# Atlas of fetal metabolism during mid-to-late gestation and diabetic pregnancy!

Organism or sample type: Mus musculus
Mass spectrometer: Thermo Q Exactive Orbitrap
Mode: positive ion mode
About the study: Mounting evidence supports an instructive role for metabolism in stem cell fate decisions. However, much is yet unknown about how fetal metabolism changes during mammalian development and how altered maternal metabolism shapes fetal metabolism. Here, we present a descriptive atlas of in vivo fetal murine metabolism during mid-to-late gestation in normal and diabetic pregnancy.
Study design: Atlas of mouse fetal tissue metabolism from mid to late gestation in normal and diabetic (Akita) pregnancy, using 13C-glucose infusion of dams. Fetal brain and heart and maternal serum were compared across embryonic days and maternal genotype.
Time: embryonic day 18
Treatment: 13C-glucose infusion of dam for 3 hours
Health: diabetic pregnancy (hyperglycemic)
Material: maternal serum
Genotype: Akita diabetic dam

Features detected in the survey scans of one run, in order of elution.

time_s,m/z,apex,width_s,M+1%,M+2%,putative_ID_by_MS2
107,273.2891,5.9e5,42,-,-,
107,255.1580,5.5e5,20,-,-,
107,400.3408,5.4e5,20,-,-,
110,496.3379,3.9e7,22,27,6,LPC 16:0; C24H50NO7P [M+H]+
110,230.2471,1.3e7,20,16,-,
110,258.2782,5.7e6,20,19,-,
110,171.1486,2.1e6,20,-,-,
110,282.3127,1.5e6,19,19,-,
110,186.1483,1.4e6,14,-,-,
110,212.1638,1.1e6,20,-,-,
110,360.2001,8.9e5,14,-,-,
110,109.1011,6.2e5,37,-,-,
110,242.1742,6.2e5,42,-,-,
110,271.1771,5.4e5,17,-,-,
110,424.3406,4.9e5,20,-,-,
110,262.1639,4.4e5,20,-,-,
110,264.2081,4.0e5,17,-,-,
110,325.2475,4.0e5,20,-,-,
113,172.1326,6.6e6,25,9,-,C9H18NO2+
113,241.1901,6.2e6,14,8,-,
113,282.3996,2.8e6,42,-,-,
113,363.2150,2.2e6,17,24,-,
113,229.1903,2.2e6,14,-,-,
113,563.7057,1.2e6,20,-,-,
113,361.1993,9.8e5,14,-,-,
113,170.1534,8.8e5,30,-,-,
113,362.7575,7.4e5,30,-,-,
113,280.3176,7.2e5,20,-,-,
113,283.3377,7.0e5,26,-,-,
113,155.1061,6.7e5,25,-,-,
113,644.4854,6.4e5,11,-,-,
113,494.3224,5.5e5,25,-,-,
113,344.2265,5.3e5,8,-,-,
116,190.1432,2.2e6,11,-,-,
116,221.1690,1.9e6,31,30,-,
116,152.1276,1.2e6,14,-,-,
116,434.1789,1.0e6,20,-,-,
116,215.1746,7.8e5,11,-,-,
116,345.2045,7.3e5,17,-,-,
116,347.2202,5.7e5,40,-,-,
116,533.3233,4.7e5,17,-,-,
116,274.1636,4.1e5,22,-,-,
118,192.1588,4.1e8,11,10,-,Triisopropanolamine; C9H21NO3 [M+H]+
118,201.1591,7.5e7,8,10,-,
118,302.1949,8.2e6,11,16,-,
118,426.3196,7.9e6,8,-,-,
118,184.1327,5.2e6,11,-,-,
118,256.1299,4.6e6,11,-,-,
118,174.1483,4.3e6,11,-,-,
118,256.1743,2.2e6,8,-,-,
118,156.1378,1.4e6,20,-,-,
118,88.0752,1.3e6,8,-,-,
118,239.1480,9.8e5,8,-,-,
118,193.1560,9.3e5,8,-,-,
118,380.2543,9.2e5,8,-,-,
118,218.1552,8.1e5,8,-,-,
118,449.1427,7.4e5,8,-,-,
118,158.1170,6.7e5,38,-,-,
118,202.1432,4.2e5,37,-,-,
121,200.1446,1.2e6,32,-,-,
121,247.1656,1.1e6,11,-,-,
121,301.1270,7.5e5,26,-,-,
121,192.1905,6.7e5,18,-,-,
121,192.1852,6.6e5,23,-,-,
124,304.2596,1.8e6,32,20,-,
124,187.1435,1.7e6,38,-,-,
124,114.0913,1.4e6,35,-,-,
127,171.1122,1.4e6,320,-,-,C8H15N2O2+
127,302.2443,4.8e5,29,-,-,
127,395.3616,4.2e5,20,-,-,
130,462.2961,1.1e6,18,28,-,
130,192.1268,6.3e5,23,-,-,
133,198.0520,6.8e6,27,5,-,C5H13NO5P+
133,181.0255,4.0e6,30,5,-,
133,151.0960,1.0e6,33,-,-,
133,168.1225,6.6e5,33,-,-,
133,183.1122,4.1e5,39,-,-,
133,342.3100,4.0e5,50,-,-,
139,208.1537,1.9e6,43,11,-,C9H22NO4+
139,100.0758,4.4e5,39,-,-,
141,170.1170,9.5e5,58,-,-,
145,188.1276,1.4e6,61,10,-,
145,118.0862,1.1e6,115,-,-,C5H12NO2+
145,282.1570,5.8e5,21,-,-,
145,385.3408,4.3e5,48,27,-,
151,202.1795,4.3e6,40,11,-,
154,123.0551,1.1e7,34,7,-,C6H6N2O [M+H]+
154,194.0805,1.1e6,51,-,-,
160,153.0654,9.6e6,37,8,1,C7H8N2O2 [M+H]+
160,247.1069,1.3e6,49,17,5,
160,174.1120,6.9e5,57,-,-,
160,251.1018,5.9e5,55,-,-,
160,160.0964,5.2e5,53,-,-,
160,192.0683,5.0e5,55,10,-,
163,250.0926,1.3e6,38,10,-,
163,148.0422,1.1e6,50,5,5,C5H10NO2S+
163,104.0707,1.0e6,148,-,-,C4H10NO2+
163,188.0913,5.1e5,53,-,-,
163,180.0650,5.1e5,52,11,-,
163,190.0493,4.9e5,52,-,-,
166,158.0807,1.0e6,65,10,-,
169,146.0266,1.3e6,47,6,4,C5H8NO2S+
172,232.1536,7.4e5,51,11,-,
172,144.0652,6.0e5,53,11,-,
172,271.0737,4.2e5,44,12,-,
172,233.0913,4.0e5,47,13,-,
179,190.1068,5.0e5,134,-,-,
188,206.0806,2.2e6,38,11,-,Indolelactic acid; C11H11NO3 [M+H]+
188,224.0910,4.6e5,48,13,-,
192,234.0763,5.7e5,76,8,-,
207,134.0597,2.2e6,25,9,-,
207,220.1172,2.0e6,60,10,1,pantothenic acid; C9H17NO5 [M+H]+
207,134.0267,9.2e5,35,5,-,
207,239.1381,4.3e5,119,-,-,C12H19N2O3+
217,250.1276,5.1e5,44,25,13,
220,218.1379,1.9e6,56,24,-,
230,114.0661,2.0e7,37,5,-,
230,166.0725,6.5e5,22,10,-,
236,141.0654,5.0e6,44,7,-,C6H9N2O2+
236,158.1171,4.3e6,40,9,-,
236,132.0652,1.0e6,47,8,-,C5H10NO3+
236,229.1538,4.3e5,53,-,-,
239,166.0856,4.4e7,28,10,-,C9H12NO2+
239,212.0944,1.2e7,107,7,4,C7H18NO4S+
239,120.0806,5.5e6,31,8,-,C8H10N+
239,208.1172,2.4e6,34,20,12,C8H18NO5+
239,214.1372,6.8e5,34,-,-,
239,377.1724,5.1e5,28,17,-,
239,226.0813,4.8e5,37,11,-,
239,114.0552,4.1e5,40,8,-,
239,331.1636,3.9e5,22,22,-,
242,294.1534,1.2e6,34,23,11,
245,166.1091,4.0e5,28,-,-,
248,137.0804,2.5e6,21,5,-,
248,154.1068,7.6e5,21,6,-,
248,162.0756,6.0e5,34,9,-,
251,144.1014,1.0e7,9,-,-,
251,132.0654,8.5e5,19,-,-,
254,88.0760,2.5e6,21,4,-,
254,302.1234,2.2e6,21,15,-,
257,137.0453,1.3e7,22,5,-,
257,86.0967,1.5e6,9,9,-,
257,112.0505,1.1e6,28,-,-,
260,132.1015,6.0e7,50,7,-,
260,268.1393,4.6e6,34,11,1,
260,228.0969,1.1e6,25,12,-,
263,144.1014,1.4e7,28,8,-,
263,209.0912,9.5e5,31,10,-,Kynurenine; C10H12N2O3 [M+H]+
267,76.0761,1.1e6,35,3,-,
267,159.0272,7.3e5,31,6,-,
270,204.1222,5.2e7,38,11,2,C9H18NO4+
270,121.0718,1.4e7,12,12,-,
270,198.0867,1.6e6,38,10,-,N-Acetylhistidine; C8H11N3O3 [M+H]+
273,132.0853,6.2e5,25,7,-,
273,204.1123,4.2e5,38,-,-,
273,204.1143,3.9e5,28,-,-,
276,86.0967,1.9e6,44,-,-,
276,132.1411,5.4e5,41,-,-,
279,118.0985,4.1e5,13,-,-,
282,118.0520,1.2e6,13,5,-,
282,118.0814,6.1e5,16,-,-,
282,132.0610,5.8e5,22,6,-,
282,118.1191,3.9e5,25,16,-,
286,118.0719,1.3e6,25,6,3,
286,202.1180,6.6e5,40,10,-,
286,118.0896,6.2e5,34,-,-,
286,235.1642,5.6e5,19,11,-,
289,118.0861,1.1e8,34,0,-,
289,119.0894,6.3e6,34,2,2,
289,132.1175,5.1e5,34,7,-,
289,286.0955,5.0e5,22,11,-,
289,211.0681,4.8e5,28,18,21,
289,320.1802,4.7e5,34,31,19,
292,248.1482,2.9e6,40,13,2,CAR 4:0;O; C11H21NO5 [M+H]+
292,118.0818,7.8e5,28,-,-,
292,118.0825,5.8e5,21,-,-,
295,150.0578,1.5e7,34,6,4,Methionine; C5H11NO2S [M+H]+
295,118.1207,1.1e6,21,6,-,
295,280.1379,4.7e5,46,26,12,
298,133.1049,2.3e6,21,-,-,
298,118.0526,9.8e5,24,5,-,
298,227.0782,7.9e5,18,10,-,
298,341.1340,4.9e5,21,16,-,
301,409.1852,1.3e6,19,22,3,C22H25N4O4+
301,133.0314,1.1e6,34,-,-,
304,205.0964,1.4e7,30,12,-,C11H13N2O2+
304,188.0700,5.4e6,30,12,1,
304,189.0863,1.5e6,40,19,17,
304,118.0721,9.1e5,49,-,-,
304,118.1015,5.9e5,40,-,-,
304,146.0595,3.9e5,30,-,-,
307,416.1832,4.9e5,27,20,-,
310,134.1171,6.2e6,33,7,-,
310,138.0545,4.2e6,33,7,1,
310,147.0759,5.3e5,33,7,-,
313,405.1404,2.9e6,21,16,3,
316,332.1453,2.3e6,18,12,2,
316,350.1016,1.2e6,18,12,4,
316,401.0955,8.1e5,18,11,-,
316,139.0497,7.8e5,27,7,-,
316,204.1331,6.4e5,30,12,-,
316,218.0779,5.2e5,27,-,-,
319,201.0515,8.8e6,27,5,1,
319,244.0918,1.1e6,27,10,-,
319,304.1142,6.3e5,24,11,-,
322,423.0772,1.2e6,27,10,3,
322,188.1274,6.4e5,30,9,-,
325,104.0707,3.1e6,30,5,-,C4H10NO2+
325,72.0812,1.2e6,9,-,-,
325,223.0332,1.1e6,43,-,-,
325,148.0963,1.1e6,30,7,-,
328,170.0918,8.5e6,40,7,-,
328,318.1298,5.4e6,18,11,2,
328,330.1297,1.4e6,21,11,-,
328,175.0707,1.1e6,21,13,5,
328,292.1489,3.9e5,21,20,11,
331,130.0859,6.9e6,25,8,-,C6H12NO2+
331,72.0812,1.7e6,18,5,-,
331,127.0499,6.1e5,28,-,-,
331,329.1724,4.6e5,25,13,5,
331,118.0817,4.2e5,25,-,-,
331,118.0531,4.0e5,12,-,-,
331,118.0734,3.9e5,18,-,-,
334,118.1004,6.8e5,21,-,-,
344,316.1141,9.6e5,18,12,-,
344,70.0656,5.1e5,9,-,-,
347,327.1568,1.3e6,35,14,5,
347,116.0835,1.2e6,9,10,-,
347,116.0659,6.1e5,19,-,-,
350,189.1226,1.7e6,31,10,-,
350,116.0562,1.4e6,9,5,-,
350,116.0746,9.8e5,25,6,49,
350,116.0734,8.9e5,22,7,54,
350,116.0756,6.5e5,19,3,74,
353,116.0705,1.1e8,28,0,2,
353,117.0737,9.0e6,28,5,7,
353,231.1330,1.6e6,25,14,4,C10H19N2O4+
353,70.0656,7.7e5,25,9,-,
356,248.1230,2.4e6,25,12,3,
356,116.0565,1.6e6,19,4,-,
356,143.0809,6.5e5,10,9,-,
356,970.3639,4.3e5,51,-,-,
359,116.0370,1.4e6,22,3,2,
359,136.0752,1.0e6,29,10,-,
359,970.4749,4.9e5,47,-,-,
359,229.1537,3.9e5,31,12,-,
362,182.0806,1.4e7,32,10,-,Tyrosine; C9H11NO3 [M+H]+
362,133.0604,1.3e7,32,5,1,
362,115.0502,3.8e6,32,-,-,
362,146.0806,1.1e6,29,6,-,C6H12NO3+
362,143.0810,1.0e6,22,6,-,
362,165.0540,1.0e6,32,8,-,
362,116.1044,8.3e5,22,-,-,
362,90.0552,4.6e5,32,-,-,
369,122.0809,4.1e6,32,4,-,
369,175.1070,2.4e6,10,-,-,
369,155.0422,7.1e5,35,5,-,
369,116.0377,5.9e5,32,8,-,
369,162.0875,4.0e5,16,-,-,
372,162.1118,6.5e7,25,7,1,C7H16NO3+
372,160.1327,2.8e7,25,9,3,
375,146.1171,1.9e6,29,8,-,C7H16NO2+
375,166.0526,1.3e6,25,5,4,Methionine sulfoxide; C5H11NO3S [M+H]+
375,203.1383,7.6e5,22,9,-,
378,162.0890,6.0e5,16,8,-,
378,162.1673,4.4e5,28,7,-,
378,197.0889,4.2e5,22,-,-,
381,175.1072,6.9e6,25,7,1,
397,259.0915,1.7e7,21,26,19,C10H15N2O6+
397,169.0351,2.5e6,18,6,-,
397,262.1015,1.5e6,21,-,-,
397,263.1048,5.3e5,21,-,-,
397,264.1075,5.2e5,27,-,-,
400,205.0676,6.2e5,21,16,8,
400,168.0762,5.8e5,21,-,-,
403,159.0508,3.7e6,14,5,-,C4H7N4O3+
403,183.0858,2.9e6,14,14,8,
403,241.1286,1.2e6,24,12,-,
403,200.1121,7.6e5,18,16,82,
403,189.1059,5.3e5,14,-,-,
403,302.0696,3.9e5,14,-,-,
406,198.0966,2.9e7,17,18,10,
406,282.1171,1.3e7,21,24,12,C10H20NO8+
406,288.1372,3.6e6,17,5,2,
406,180.0860,3.4e6,44,17,11,
406,201.1066,2.7e6,17,23,21,
406,163.0595,2.1e6,14,15,8,
406,713.0639,1.8e6,14,8,75,
406,181.0326,1.6e6,26,4,-,
406,711.0668,1.4e6,14,7,-,
406,285.1272,1.3e6,17,23,-,
406,284.1327,1.2e6,27,22,24,
406,223.0916,1.1e6,14,24,12,
406,255.1168,1.1e6,18,25,20,
406,258.1268,1.1e6,18,16,9,
406,717.0580,7.5e5,14,-,-,
406,709.0698,7.1e5,14,-,-,
406,148.0963,6.8e5,21,7,-,
406,192.0649,6.1e5,14,-,-,
406,158.1534,5.3e5,29,10,-,
406,194.0839,5.1e5,64,10,10,
406,239.1380,4.9e5,49,14,-,
406,162.0755,4.5e5,41,-,-,
406,287.1337,4.3e5,17,-,-,
409,212.0943,2.9e7,27,7,5,
409,204.1166,3.8e6,23,8,2,
409,252.1068,3.6e6,18,29,19,
409,300.1276,2.2e6,15,18,11,
409,191.1020,1.6e6,21,8,-,
409,304.0988,1.5e6,18,22,14,
409,120.0300,7.6e5,12,-,-,
409,310.1117,4.8e5,23,14,-,
412,120.0653,7.0e7,24,0,1,C4H10NO3+
412,102.0550,4.2e6,24,4,-,
412,121.0686,3.0e6,24,2,-,
412,229.1174,2.0e6,48,11,-,
412,74.0605,1.4e6,26,4,-,
412,234.0963,6.6e5,21,24,13,
412,331.1517,5.4e5,15,-,-,
412,205.0812,4.7e5,18,-,-,
415,120.1010,6.6e5,15,-,-,
415,234.0761,6.0e5,26,-,-,
418,156.1284,1.3e6,21,7,-,
418,318.1281,1.1e6,24,28,12,
418,219.0466,1.1e6,21,22,16,
418,156.0693,8.5e5,24,-,-,
418,120.0997,7.7e5,18,-,-,
418,120.0506,7.7e5,29,-,-,
418,120.0789,7.7e5,15,-,-,
418,294.1169,5.9e5,21,23,12,
418,156.0815,5.6e5,18,-,-,
418,174.0866,4.3e5,27,-,-,
421,156.0762,1.1e8,21,7,-,C6H9N3O2 [M+H]+
421,132.0762,3.4e7,9,-,-,Creatine; C4H9N3O2 [M+H]+
421,110.0713,5.2e6,24,7,-,C5H8N3+
421,157.0734,1.2e6,21,6,-,
421,120.0306,5.2e5,27,-,-,
421,488.1757,4.3e5,18,39,-,
424,90.0552,7.7e6,9,-,-,
424,258.1090,5.3e6,21,9,1,C8H21NO6P+
424,132.0352,8.2e5,12,-,-,
424,186.1061,6.7e5,50,-,-,
424,156.1260,6.2e5,27,14,-,
424,92.0616,5.7e5,12,-,-,
424,206.0620,4.5e5,29,23,-,
424,391.0994,4.0e5,21,-,-,
427,132.0662,2.7e7,18,6,1,
427,203.0518,4.9e6,32,19,11,
427,284.0785,2.9e6,21,24,12,C9H18NO7S+
427,209.0719,1.3e6,21,-,-,
427,156.0559,1.1e6,15,7,-,
427,290.0986,7.8e5,21,-,-,
427,156.0992,5.9e5,30,15,-,
427,156.0225,5.2e5,27,14,-,
427,219.0257,4.1e5,32,20,15,
430,132.1168,2.9e6,24,5,-,
430,270.1171,2.0e6,17,-,-,
430,132.0706,1.4e6,15,-,-,
430,273.1271,8.2e5,15,22,19,
430,276.1372,6.7e5,15,-,-,
430,132.0853,6.5e5,12,-,-,
430,272.1237,4.8e5,17,-,-,
433,90.0552,1.9e7,18,13,8,
433,309.1277,9.2e6,21,35,28,
433,93.0652,5.0e6,18,-,-,
433,133.0734,2.9e6,27,5,-,
433,132.0916,2.8e6,12,5,-,
433,315.1478,2.6e6,21,18,11,
433,132.0366,2.5e6,24,4,-,
433,230.0948,2.0e6,27,14,5,Ergothioneine; C9H15N3O2S [M+H]+
433,132.0713,1.8e6,24,-,-,
433,131.0530,1.7e6,9,-,-,
433,312.1378,1.6e6,21,-,-,
433,132.0830,9.0e5,21,-,-,
433,271.1204,8.3e5,15,-,-,
433,313.1414,7.3e5,35,-,-,
433,314.1446,5.5e5,24,-,-,
433,263.1451,5.3e5,18,-,-,
433,148.0033,5.3e5,30,-,-,
436,132.0763,2.7e8,27,0,-,Creatine; C4H9N3O2 [M+H]+
436,133.0796,1.3e7,27,10,-,
436,215.0687,1.8e6,18,15,9,
436,147.0684,7.0e5,24,-,-,
436,114.0660,4.8e5,33,-,-,
436,218.0789,4.3e5,18,-,-,
438,126.0217,7.0e6,24,2,5,
438,132.0931,3.2e6,21,5,-,
438,132.0346,1.6e6,21,7,-,
438,132.0611,1.6e6,27,-,-,
438,251.0354,1.0e6,18,-,-,
438,147.0519,7.5e5,21,19,-,
438,132.0984,6.7e5,15,-,-,
438,147.1016,5.4e5,30,-,-,
438,143.0482,5.1e5,27,-,-,
438,129.0656,4.9e5,24,-,-,
441,147.0945,2.9e6,15,17,7,
441,147.0280,2.4e6,21,18,12,
441,132.0862,6.6e5,27,-,-,
445,130.0496,3.5e7,30,-,-,
445,131.0530,7.2e6,27,6,-,
